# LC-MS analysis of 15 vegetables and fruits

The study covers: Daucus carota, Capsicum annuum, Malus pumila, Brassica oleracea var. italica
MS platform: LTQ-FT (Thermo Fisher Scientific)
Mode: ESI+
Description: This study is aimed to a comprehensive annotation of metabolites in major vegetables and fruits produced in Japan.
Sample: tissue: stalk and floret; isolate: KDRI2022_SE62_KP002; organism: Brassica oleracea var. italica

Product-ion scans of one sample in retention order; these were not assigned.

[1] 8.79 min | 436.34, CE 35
**Vs (above 60% of base peak)** 390.96
**W (below 5%)** 148.86

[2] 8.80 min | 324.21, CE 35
**Vs (above 60% of base peak)** 269.09
**S (25-60%)** 268.09

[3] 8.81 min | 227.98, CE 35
**Vs (above 60% of base peak)** 186.87

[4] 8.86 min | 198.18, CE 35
**Vs (above 60% of base peak)** 82.91 / 96.98
**S (25-60%)** 106.86 / 120.95 / 80.82 / 94.88 / 180.07 / 68.81 / 92.86 / 110.99

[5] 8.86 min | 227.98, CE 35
**Vs (above 60% of base peak)** 186.83
**M (5-25%)** 210.05 / 182.03

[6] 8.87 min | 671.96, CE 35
**Vs (above 60% of base peak)** 631.07 / 574.18
**S (25-60%)** 653.63 / 663.35 / 628.48

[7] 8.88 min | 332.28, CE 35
**Vs (above 60% of base peak)** 313.87
**S (25-60%)** 323.16 / 290.81
**M (5-25%)** 320.05 / 314.94 / 234.05 / 208.12 / 332.61 / 187.19 / 257.09

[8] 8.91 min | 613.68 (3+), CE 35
**Vs (above 60% of base peak)** 595.97
**S (25-60%)** 546.48 / 286.84 / 400.74 / 595.24
**M (5-25%)** 566.87 / 298.36 / 206.19

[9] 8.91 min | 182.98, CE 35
**Vs (above 60% of base peak)** 141.82

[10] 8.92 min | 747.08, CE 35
**Vs (above 60% of base peak)** 647.87 / 728.95 / 686.84
**S (25-60%)** 742.90 / 704.72 / 700.64 / 710.80

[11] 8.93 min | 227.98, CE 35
**Vs (above 60% of base peak)** 186.81
**M (5-25%)** 209.98 / 209.37
**W (below 5%)** 182.04

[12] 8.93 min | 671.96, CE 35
**Vs (above 60% of base peak)** 654.41 / 581.69
**S (25-60%)** 656.54
**M (5-25%)** 628.57
